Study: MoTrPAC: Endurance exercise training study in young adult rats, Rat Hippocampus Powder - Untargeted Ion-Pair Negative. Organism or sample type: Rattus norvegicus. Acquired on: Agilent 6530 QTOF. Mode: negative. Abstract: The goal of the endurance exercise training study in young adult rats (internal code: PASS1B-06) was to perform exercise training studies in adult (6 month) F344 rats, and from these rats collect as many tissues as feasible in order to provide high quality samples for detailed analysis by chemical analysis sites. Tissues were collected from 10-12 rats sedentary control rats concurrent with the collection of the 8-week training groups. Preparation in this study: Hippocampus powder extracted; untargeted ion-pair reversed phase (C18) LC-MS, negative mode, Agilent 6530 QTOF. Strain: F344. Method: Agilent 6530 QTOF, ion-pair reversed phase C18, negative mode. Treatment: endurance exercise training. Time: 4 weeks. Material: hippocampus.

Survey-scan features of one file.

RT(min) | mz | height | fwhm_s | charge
11.24 | 124.984 | 2.3e4 | 17 | -
11.24 | 130.944 | 8.9e3 | 47 | 1
11.26 | 1124.086 | 8.4e3 | 10 | 1
11.29 | 1071.174 | 8.2e4 | 6 | 1
11.29 | 1093.156 | 3.6e4 | 7 | 1
11.29 | 326.193 | 2.7e4 | 63 | 1
11.29 | 1115.138 | 1.8e4 | 8 | 1
11.29 | 1137.119 | 9.3e3 | 9 | 1
11.29 | 1159.101 | 5.9e3 | 9 | 1
11.36 | 766.104 | 1.9e5 | 7 | 1
11.37 | 788.086 | 5.4e4 | 6 | 1
11.37 | 895.045 | 1.8e4 | 6 | 1
11.37 | 810.068 | 1.7e4 | 6 | 1
11.37 | 873.063 | 1.5e4 | 6 | 1
11.37 | 1064.999 | 8.1e3 | 7 | 1
11.39 | 1149.977 | 5.7e3 | 7 | 1
11.49 | 808.118 | 1.2e4 | 7 | 1
11.67 | 212.979 | 5.6e3 | 7 | -
11.91 | 402.297 | 1.2e4 | 8 | 1
11.91 | 399.323 | 1.1e4 | 8 | 1
11.91 | 339.302 | 5.6e3 | 6 | 1
12.55 | 982.992 | 2.1e5 | 4 | 1
12.55 | 980.017 | 1.9e5 | 4 | 1
12.55 | 955.971 | 8.3e3 | 3 | -
12.55 | 1040.038 | 8.0e3 | 4 | -
13.49 | 473.218 | 2.5e4 | 6 | 1
13.49 | 59.014 | 7.9e3 | 7 | -
13.49 | 558.328 | 7.6e3 | 6 | 1
13.58 | 447.134 | 7.2e3 | 5 | 1
13.63 | 448.174 | 5.5e3 | 5 | -
13.68 | 277.180 | 5.8e3 | 6 | -
13.75 | 537.344 | 6.6e3 | 6 | 1
13.77 | 146.966 | 1.1e4 | 50 | -
13.78 | 542.333 | 3.6e5 | 6 | 1
13.78 | 539.359 | 2.9e5 | 6 | 1
13.78 | 61.989 | 1.3e5 | 10 | -
13.78 | 1019.703 | 1.7e4 | 5 | 1
13.78 | 621.362 | 7.0e3 | 6 | 1
13.78 | 515.314 | 6.5e3 | 6 | 1
13.78 | 838.542 | 5.7e3 | 6 | 1
13.92 | 59.014 | 6.6e3 | 20 | -
13.92 | 367.212 | 5.3e3 | 6 | 1
14.38 | 265.141 | 1.1e4 | 5 | 1
14.38 | 529.339 | 6.1e3 | 5 | -
14.40 | 979.991 | 1.0e4 | 22 | 1
14.43 | 297.145 | 4.4e4 | 9 | 1
14.43 | 561.342 | 1.5e4 | 10 | 1
14.43 | 467.095 | 5.2e3 | 10 | -
14.45 | 382.120 | 9.4e3 | 9 | 1
14.45 | 552.069 | 6.4e3 | 10 | 1
14.45 | 637.045 | 6.0e3 | 11 | 1
14.55 | 911.739 | 5.4e3 | 21 | -
14.60 | 146.962 | 9.6e3 | 24 | -
14.60 | 808.576 | 6.4e3 | 16 | 1
14.60 | 821.013 | 5.5e3 | 5 | 1
14.62 | 481.111 | 1.0e4 | 4 | 1
14.62 | 566.087 | 1.0e4 | 4 | 1
14.62 | 651.063 | 9.3e3 | 4 | -
14.67 | 311.169 | 1.2e5 | 5 | 1
14.67 | 575.374 | 3.6e4 | 6 | 1
14.67 | 301.166 | 1.2e4 | 4 | 1
14.67 | 393.171 | 8.8e3 | 5 | 1
14.67 | 651.078 | 8.6e3 | 6 | -
14.67 | 566.101 | 8.4e3 | 6 | 1
14.67 | 623.343 | 5.2e3 | 5 | 1
14.68 | 421.226 | 1.7e4 | 4 | 1
14.68 | 808.596 | 7.3e3 | 10 | -
14.68 | 736.056 | 5.7e3 | 6 | -
14.72 | 643.289 | 1.5e4 | 9 | 1
14.75 | 619.287 | 2.1e5 | 9 | 1
14.75 | 789.244 | 1.5e4 | 10 | 1
14.75 | 874.217 | 1.0e4 | 6 | 1
14.75 | 959.195 | 6.6e3 | 6 | 1
14.77 | 704.264 | 3.4e4 | 9 | 1
14.77 | 701.288 | 1.5e4 | 5 | 1
14.78 | 653.244 | 1.5e4 | 6 | 1
14.78 | 675.224 | 8.0e3 | 5 | 1
14.78 | 760.200 | 5.1e3 | 5 | 1
14.80 | 568.268 | 6.1e4 | 9 | 1
14.80 | 124.982 | 1.2e4 | 35 | -
14.80 | 980.014 | 1.2e4 | 10 | -
14.80 | 146.966 | 1.1e4 | 10 | -
14.80 | 522.302 | 5.2e3 | 4 | -
14.85 | 590.348 | 1.0e4 | 8 | -
14.85 | 407.158 | 6.5e3 | 7 | 1
14.87 | 500.241 | 3.7e4 | 9 | 1
14.87 | 585.213 | 9.9e3 | 6 | -
14.87 | 293.157 | 8.1e3 | 5 | 1
14.87 | 868.454 | 6.8e3 | 6 | 1
14.88 | 808.538 | 6.6e3 | 9 | 1
14.88 | 580.074 | 5.9e3 | 8 | -
14.88 | 59.010 | 5.8e3 | 9 | -
14.92 | 982.918 | 1.6e4 | 9 | -
14.92 | 979.943 | 1.2e4 | 9 | 1
14.92 | 124.975 | 1.1e4 | 9 | -
14.92 | 578.288 | 6.1e3 | 6 | 1
14.92 | 665.046 | 5.3e3 | 9 | -
14.93 | 972.298 | 1.0e4 | 6 | 1
14.93 | 850.406 | 7.0e3 | 9 | -
14.95 | 525.242 | 2.5e4 | 9 | 1
14.95 | 609.211 | 1.8e4 | 9 | 1
14.95 | 694.182 | 8.3e3 | 9 | 1
14.95 | 779.153 | 5.8e3 | 9 | 1
14.97 | 629.274 | 2.2e4 | 6 | 1
14.97 | 626.300 | 1.7e4 | 6 | 1
14.97 | 483.237 | 1.1e4 | 4 | 1
15.02 | 603.350 | 1.3e4 | 7 | 1
15.02 | 655.421 | 7.2e3 | 5 | 1
15.02 | 572.302 | 6.1e3 | 6 | -
15.03 | 718.417 | 2.0e4 | 5 | 1
15.03 | 326.193 | 1.9e4 | 6 | 1
15.03 | 146.966 | 1.7e4 | 6 | -
15.03 | 522.284 | 1.0e4 | 5 | 1
15.06 | 980.017 | 1.9e5 | 3 | 1
15.06 | 339.200 | 4.9e4 | 5 | 1
15.06 | 509.288 | 4.5e4 | 5 | 1
15.06 | 594.266 | 9.6e3 | 5 | 1
15.06 | 603.403 | 8.9e3 | 6 | 1
15.06 | 581.321 | 6.2e3 | 6 | -
15.08 | 982.992 | 3.2e5 | 3 | 1
15.08 | 597.304 | 1.9e4 | 4 | -
15.08 | 124.984 | 1.4e4 | 6 | -
15.08 | 483.272 | 1.2e4 | 4 | -
15.08 | 311.168 | 6.6e3 | 6 | 1
15.13 | 808.535 | 6.6e3 | 4 | -
15.15 | 124.975 | 1.2e4 | 4 | -
15.15 | 812.190 | 1.1e4 | 4 | 1
15.15 | 639.274 | 5.8e3 | 4 | -
15.16 | 557.278 | 8.8e4 | 4 | 1
15.16 | 554.304 | 5.8e4 | 4 | 1
15.16 | 642.249 | 1.6e4 | 4 | 1
15.16 | 727.219 | 1.1e4 | 4 | -
15.16 | 522.244 | 1.0e4 | 4 | 1
15.16 | 897.161 | 8.2e3 | 4 | 1
15.16 | 636.301 | 5.8e3 | 4 | 1
15.16 | 982.133 | 5.1e3 | 4 | -
15.25 | 544.328 | 1.4e4 | 5 | 1
15.25 | 524.318 | 1.2e4 | 6 | 1
15.25 | 255.233 | 8.3e3 | 7 | -
15.25 | 838.270 | 7.6e3 | 5 | 1
15.25 | 546.304 | 6.4e3 | 6 | 1
15.25 | 673.369 | 5.5e3 | 6 | 1
15.26 | 583.337 | 7.1e4 | 6 | 1
15.26 | 478.294 | 1.8e4 | 6 | 1
15.26 | 668.315 | 9.9e3 | 6 | 1
15.26 | 753.292 | 7.8e3 | 6 | 1
15.26 | 687.384 | 6.0e3 | 7 | 1
15.28 | 580.362 | 5.3e4 | 7 | 1
15.30 | 1078.669 | 1.1e4 | 5 | 1
15.30 | 528.310 | 1.1e4 | 7 | 1
15.30 | 537.256 | 5.4e3 | 7 | 1
15.31 | 452.279 | 2.4e4 | 7 | 1
15.31 | 437.291 | 1.7e4 | 6 | 1
15.31 | 947.611 | 7.9e3 | 5 | 1
15.33 | 557.321 | 2.8e5 | 8 | 1
15.33 | 554.347 | 2.6e5 | 7 | 1
15.33 | 1052.653 | 4.5e4 | 6 | 1
15.33 | 642.299 | 3.0e4 | 9 | 1
15.33 | 636.350 | 2.1e4 | 8 | 1
15.33 | 639.324 | 2.0e4 | 8 | 1
15.33 | 1049.678 | 1.2e4 | 6 | 1
15.33 | 480.309 | 6.0e3 | 9 | -
15.33 | 721.328 | 5.9e3 | 7 | 1
15.33 | 722.533 | 5.3e3 | 6 | 1
15.35 | 146.966 | 3.4e4 | 23 | -
15.35 | 1137.631 | 1.9e4 | 7 | 1
15.35 | 982.208 | 9.3e3 | 10 | 1
15.36 | 812.254 | 1.8e4 | 10 | 1
15.36 | 727.276 | 1.3e4 | 10 | 1
15.36 | 897.230 | 1.2e4 | 10 | 1
15.36 | 1067.186 | 6.3e3 | 10 | 1
15.36 | 1152.163 | 5.5e3 | 10 | 1
15.38 | 550.335 | 9.2e3 | 7 | 1
15.38 | 281.249 | 5.3e3 | 8 | 1
15.41 | 478.294 | 3.1e4 | 7 | 1
15.41 | 563.272 | 7.1e3 | 7 | 1
15.41 | 1163.646 | 5.6e3 | 7 | 1
15.43 | 662.364 | 8.3e3 | 7 | 1
15.43 | 59.015 | 7.7e3 | 19 | -
15.45 | 583.337 | 1.1e5 | 8 | 1
15.45 | 580.362 | 8.0e4 | 8 | 1
15.45 | 668.315 | 1.7e4 | 8 | 1
15.45 | 665.341 | 8.7e3 | 8 | 1
15.45 | 1104.684 | 7.3e3 | 6 | 1
15.45 | 1008.224 | 6.8e3 | 8 | 1
15.46 | 838.269 | 1.2e4 | 8 | 1
15.46 | 753.291 | 9.4e3 | 9 | 1
15.46 | 923.247 | 9.0e3 | 8 | 1
15.48 | 409.236 | 1.1e4 | 5 | 1
15.48 | 848.581 | 8.2e3 | 5 | 1
15.48 | 1093.202 | 5.2e3 | 9 | 1
15.50 | 327.233 | 5.2e4 | 6 | 1
15.50 | 412.211 | 1.4e4 | 6 | 1
15.51 | 599.320 | 3.2e4 | 7 | 1
15.53 | 640.347 | 1.0e4 | 6 | 1
15.53 | 684.299 | 7.0e3 | 6 | 1
15.55 | 436.284 | 1.4e4 | 6 | -
15.56 | 798.565 | 6.8e3 | 7 | 1
15.58 | 388.211 | 8.2e4 | 8 | 1
15.58 | 473.283 | 5.9e4 | 6 | 1
15.58 | 714.433 | 1.6e4 | 6 | 1
15.58 | 470.214 | 1.4e4 | 8 | 1
15.58 | 467.240 | 1.1e4 | 8 | 1
15.58 | 473.189 | 9.2e3 | 8 | 1
15.58 | 824.583 | 8.3e3 | 6 | 1
15.58 | 737.488 | 6.2e3 | 5 | 1
15.60 | 303.233 | 5.0e5 | 6 | 1
15.60 | 629.455 | 1.1e5 | 6 | 1
15.60 | 607.473 | 6.2e4 | 6 | 1
15.60 | 385.236 | 4.4e4 | 8 | 1
15.60 | 711.458 | 1.2e4 | 6 | 1
15.60 | 955.677 | 1.2e4 | 6 | 1
15.61 | 524.300 | 1.2e4 | 7 | 1
15.66 | 547.277 | 2.4e4 | 7 | 1
15.66 | 802.210 | 9.9e3 | 7 | 1
15.66 | 887.187 | 7.4e3 | 8 | 1
15.66 | 972.164 | 6.8e3 | 8 | 1
15.66 | 605.456 | 6.2e3 | 5 | 1
15.66 | 1057.143 | 5.2e3 | 8 | 1
15.68 | 462.299 | 9.5e4 | 7 | 1
15.68 | 632.255 | 1.4e4 | 8 | 1
15.68 | 279.233 | 1.4e4 | 6 | 1
15.68 | 717.232 | 1.2e4 | 7 | 1
15.68 | 544.302 | 8.2e3 | 7 | 1
15.80 | 582.377 | 8.8e3 | 8 | 1
15.81 | 585.352 | 1.7e4 | 8 | 1
15.86 | 59.014 | 5.4e3 | 17 | -
15.90 | 1081.719 | 7.0e3 | 19 | 1
15.98 | 480.310 | 4.2e4 | 7 | 1
15.98 | 565.287 | 1.4e4 | 7 | 1
15.98 | 650.265 | 7.1e3 | 8 | 1
15.98 | 735.243 | 6.8e3 | 7 | 1
16.03 | 585.352 | 1.2e5 | 10 | 1
16.03 | 582.378 | 8.0e4 | 8 | 1
16.03 | 670.330 | 2.1e4 | 10 | 1
16.03 | 755.307 | 1.4e4 | 9 | 1
16.03 | 667.355 | 8.6e3 | 11 | 1
16.03 | 1108.716 | 7.0e3 | 6 | 1
16.05 | 925.262 | 1.4e4 | 10 | 1
16.05 | 664.381 | 7.2e3 | 8 | 1
16.06 | 778.596 | 1.9e4 | 7 | 1
16.06 | 840.284 | 1.8e4 | 11 | 1
16.06 | 1010.239 | 1.1e4 | 11 | 1
16.06 | 1095.216 | 8.2e3 | 12 | 1
16.06 | 1180.194 | 7.6e3 | 11 | 1
16.06 | 419.239 | 6.7e3 | 9 | -
16.08 | 255.233 | 1.4e5 | 7 | 1
16.08 | 511.473 | 2.6e4 | 6 | 1
16.08 | 337.236 | 2.0e4 | 9 | 1
16.08 | 533.455 | 1.8e4 | 7 | 1
16.08 | 422.214 | 7.0e3 | 9 | 1
16.10 | 340.210 | 2.3e4 | 8 | 1
16.15 | 611.368 | 6.5e3 | 8 | 1
16.21 | 281.249 | 1.0e5 | 8 | 1
16.21 | 363.252 | 1.8e4 | 8 | 1
16.21 | 331.265 | 1.5e4 | 7 | 1
16.21 | 563.505 | 1.5e4 | 7 | 1
16.21 | 585.487 | 1.4e4 | 7 | 1
16.21 | 448.230 | 7.6e3 | 7 | 1
16.23 | 366.226 | 1.9e4 | 9 | 1
16.23 | 911.764 | 7.3e3 | 58 | -
16.23 | 741.809 | 7.0e3 | 63 | -
16.31 | 464.315 | 2.0e4 | 8 | 1
16.31 | 996.742 | 7.5e3 | 55 | -
16.31 | 549.292 | 5.4e3 | 9 | 1
16.36 | 1166.696 | 6.8e3 | 43 | -
16.36 | 826.786 | 6.8e3 | 59 | -
16.46 | 470.261 | 7.8e3 | 9 | 1
16.56 | 978.595 | 2.3e4 | 7 | 1
16.56 | 1073.010 | 5.4e3 | 10 | 2
16.58 | 915.599 | 1.5e4 | 6 | 1
16.58 | 1062.020 | 1.2e4 | 10 | 2
16.60 | 763.575 | 7.0e3 | 12 | -
16.73 | 847.528 | 6.5e3 | 10 | -
16.91 | 847.519 | 7.0e3 | 14 | -
16.93 | 763.543 | 1.1e4 | 31 | -
16.94 | 763.582 | 9.3e3 | 31 | -
17.03 | 450.245 | 1.4e4 | 11 | 1
17.04 | 283.265 | 3.0e5 | 9 | 1
17.04 | 365.268 | 5.1e4 | 10 | 1
17.04 | 368.242 | 4.9e4 | 10 | 1
17.04 | 589.518 | 4.7e4 | 9 | 1
17.04 | 567.536 | 4.5e4 | 9 | 1
17.04 | 951.897 | 2.0e4 | 12 | 1
17.04 | 447.271 | 1.2e4 | 11 | 1
17.04 | 985.832 | 1.1e4 | 11 | 1
17.04 | 671.521 | 9.4e3 | 9 | 1
17.04 | 674.495 | 7.2e3 | 8 | 1
17.04 | 532.248 | 5.8e3 | 11 | 1
17.08 | 529.274 | 5.3e3 | 11 | 1
17.09 | 453.220 | 6.0e3 | 12 | -
17.13 | 916.472 | 2.1e4 | 11 | 2
17.14 | 309.280 | 7.2e3 | 10 | 1
17.16 | 763.567 | 1.1e4 | 6 | -
17.21 | 1084.033 | 1.5e4 | 11 | 2
17.23 | 1063.027 | 4.6e4 | 11 | 2
17.23 | 1074.018 | 2.0e4 | 10 | 2
17.23 | 1116.510 | 9.2e3 | 11 | 2
17.24 | 1095.023 | 6.3e3 | 11 | 2
17.28 | 409.311 | 5.7e3 | 6 | -
